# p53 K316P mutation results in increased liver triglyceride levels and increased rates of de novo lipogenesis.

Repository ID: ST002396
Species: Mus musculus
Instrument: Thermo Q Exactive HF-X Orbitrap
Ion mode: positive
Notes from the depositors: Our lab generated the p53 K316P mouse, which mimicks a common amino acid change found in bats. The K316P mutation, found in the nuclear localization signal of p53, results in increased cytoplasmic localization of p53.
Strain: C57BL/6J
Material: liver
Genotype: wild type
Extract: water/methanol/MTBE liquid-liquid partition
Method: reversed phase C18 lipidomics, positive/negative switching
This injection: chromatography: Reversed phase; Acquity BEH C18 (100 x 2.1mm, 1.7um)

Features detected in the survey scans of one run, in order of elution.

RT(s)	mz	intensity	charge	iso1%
688	392.293	4.5e6	-	-
688	624.557	4.4e6	1	42
688	327.290	3.2e6	-	-
688	327.337	3.2e6	-	-
688	299.306	2.4e6	-	-
688	768.590	2.4e6	-	-
688	657.510	2.1e6	-	-
688	407.316	1.8e6	-	-
688	825.560	1.8e6	-	-
689	850.669	2.7e7	1	55
689	814.687	1.5e7	1	26
689	916.680	1.4e7	1	63
689	704.583	8.3e6	1	46
689	835.666	5.6e6	-	-
689	781.657	3.5e6	1	61
689	781.556	3.0e6	-	-
689	872.651	2.6e6	1	58
691	827.664	1.9e7	-	-
691	876.685	1.6e7	1	62
691	854.663	7.0e6	1	58
691	1197.797	5.2e6	1	77
691	1585.266	1.6e6	-	-
691	841.583	1.2e6	-	-
691	1587.277	1.2e6	-	-
691	371.327	8.8e5	-	-
692	1466.911	2.0e7	1	76
692	807.610	1.1e7	-	-
692	846.636	8.6e6	1	59
692	912.646	5.9e6	1	60
692	666.591	3.6e6	-	-
692	1523.881	2.2e6	-	-
693	770.604	1.4e7	1	45
693	736.562	1.4e7	1	47
693	641.587	9.8e6	1	43
693	783.610	9.3e6	-	-
693	755.643	8.2e6	1	44
693	1501.948	6.4e6	1	98
693	1263.830	4.5e6	1	55
693	1572.321	4.3e6	1	86
693	822.600	2.6e6	-	-
693	1559.247	1.6e6	-	-
695	1171.782	1.1e7	1	68
695	794.643	8.0e6	-	-
695	1281.842	7.8e6	1	80
695	632.634	7.5e6	1	45
695	602.549	5.1e6	-	-
695	1149.799	5.1e6	1	78
695	850.629	4.9e6	1	46
695	614.588	4.4e6	-	-
695	654.580	4.2e6	-	-
695	1303.824	3.8e6	1	74
695	625.519	3.1e6	-	-
695	1134.788	2.8e6	-	-
695	630.619	1.9e6	-	-
695	614.624	1.6e6	-	-
695	703.546	1.4e6	-	-
696	746.608	3.2e7	1	56
696	806.607	2.0e7	-	-
696	693.543	8.3e6	1	48
696	562.556	7.5e6	-	-
696	1265.847	7.5e6	1	85
696	794.688	7.1e6	-	-
696	671.563	6.2e6	-	-
696	751.563	6.0e6	-	-
696	729.583	5.2e6	-	-
696	688.588	4.9e6	1	69
696	648.629	3.7e6	-	-
696	1287.830	3.5e6	-	-
696	545.510	2.8e6	-	-
696	1247.837	2.8e6	1	99
696	767.541	2.6e6	-	-
696	698.594	2.3e6	1	44
696	1189.765	2.3e6	1	68
696	956.739	2.3e6	-	-
696	750.559	2.0e6	-	-
696	483.368	2.0e6	-	-
696	714.578	1.5e6	-	-
696	659.593	1.4e6	-	-
696	721.597	1.3e6	-	-
696	709.515	1.2e6	-	-
696	873.774	1.1e6	-	-
696	605.607	1.1e6	-	-
696	829.593	1.1e6	-	-
698	287.237	1.8e7	1	23
698	269.227	1.4e7	1	19
698	683.597	9.9e6	1	46
698	825.619	8.4e6	-	-
698	666.640	8.2e6	-	-
698	619.565	3.5e6	1	48
698	690.604	3.2e6	-	-
698	203.180	3.2e6	-	-
698	588.574	3.0e6	-	-
698	829.691	2.4e6	-	-
698	268.264	2.3e6	-	-
698	875.789	2.0e6	-	-
698	669.583	1.9e6	-	-
698	832.624	1.7e6	-	-
698	326.378	1.5e6	-	-
698	597.488	1.1e6	-	-
698	332.331	1.0e6	-	-
698	324.326	9.7e5	-	-
698	879.743	9.4e5	-	-
698	765.578	8.5e5	-	-
699	551.504	2.8e7	1	42
699	744.627	1.6e7	1	46
699	802.573	1.5e7	1	48
699	803.667	9.0e6	1	56
699	778.656	5.4e6	1	56
699	1262.051	5.2e6	1	84
699	852.685	5.1e6	-	-
699	420.324	4.6e6	-	-
699	824.557	3.9e6	-	-
699	1108.776	2.7e6	1	61
699	1288.065	2.5e6	-	-
699	830.689	2.3e6	-	-
699	616.604	1.7e6	-	-
700	633.486	3.1e7	1	44
700	591.496	2.1e7	1	42
700	1212.035	1.9e7	1	89
700	621.546	1.2e7	1	52
700	640.624	1.0e7	-	-
700	718.611	1.0e7	1	37
700	595.530	1.0e7	1	37
700	1090.761	6.4e6	1	73
700	586.541	6.3e6	-	-
700	1186.020	5.8e6	1	75
700	622.613	4.3e6	1	51
700	265.253	3.9e6	-	-
700	914.660	3.3e6	1	60
700	607.470	2.2e6	-	-
700	876.799	2.2e6	1	65
700	439.378	2.1e6	-	-
700	411.347	2.1e6	-	-
700	726.624	2.1e6	1	63
700	247.242	1.9e6	-	-
700	682.634	1.6e6	-	-
700	624.508	1.6e6	-	-
700	388.394	1.4e6	-	-
700	290.269	1.4e6	-	-
700	425.326	1.4e6	-	-
700	740.676	1.3e6	-	-
700	531.406	1.3e6	-	-
700	565.520	1.1e6	-	-
700	327.253	9.8e5	-	-
700	778.573	8.5e5	-	-
702	730.575	3.1e7	1	52
702	659.502	2.3e7	1	40
702	1238.051	1.4e7	1	86
702	752.560	6.2e6	-	-
702	918.694	4.7e6	1	53
702	589.555	4.3e6	-	-
702	808.621	3.6e6	-	-
702	704.557	3.1e6	-	-
702	765.528	2.3e6	-	-
702	467.410	2.2e6	-	-
702	340.394	2.1e6	-	-
702	656.619	1.9e6	-	-
702	495.441	1.8e6	-	-
702	355.284	1.8e6	-	-
702	1498.936	1.8e6	-	-
702	902.815	1.8e6	-	-
702	764.574	1.8e6	-	-
702	453.358	1.5e6	-	-
702	365.278	1.2e6	-	-
702	875.712	1.2e6	-	-
703	629.551	2.7e7	1	42
703	670.546	1.8e7	-	-
703	664.588	1.6e7	1	50
703	752.640	1.4e7	1	55
703	641.586	1.1e7	1	44
703	365.305	8.9e6	-	-
703	864.645	7.4e6	1	51
703	848.616	7.1e6	-	-
703	590.587	4.7e6	-	-
703	872.771	2.2e6	-	-
703	898.786	1.3e6	-	-
703	496.444	1.2e6	-	-
704	782.606	2.5e7	1	53
704	888.645	1.9e7	-	-
704	854.604	9.2e6	-	-
704	367.321	7.6e6	-	-
704	770.644	7.2e6	1	51
704	828.589	3.9e6	-	-
704	900.801	1.7e6	-	-
706	337.274	3.1e7	1	20
706	776.593	2.6e7	1	46
706	310.310	6.9e6	-	-
706	1652.323	6.6e6	-	-
706	566.551	3.8e6	-	-
706	591.569	2.3e6	-	-
706	706.574	1.9e6	-	-
706	263.237	1.8e6	-	-
707	1632.360	1.4e7	-	-
707	1681.355	1.4e7	-	-
707	1571.248	7.7e6	1	101
707	529.462	6.8e6	-	-
707	756.588	5.2e6	1	68
707	814.127	3.2e6	-	-
707	1621.259	2.7e6	-	-
708	1655.343	1.4e7	1	119
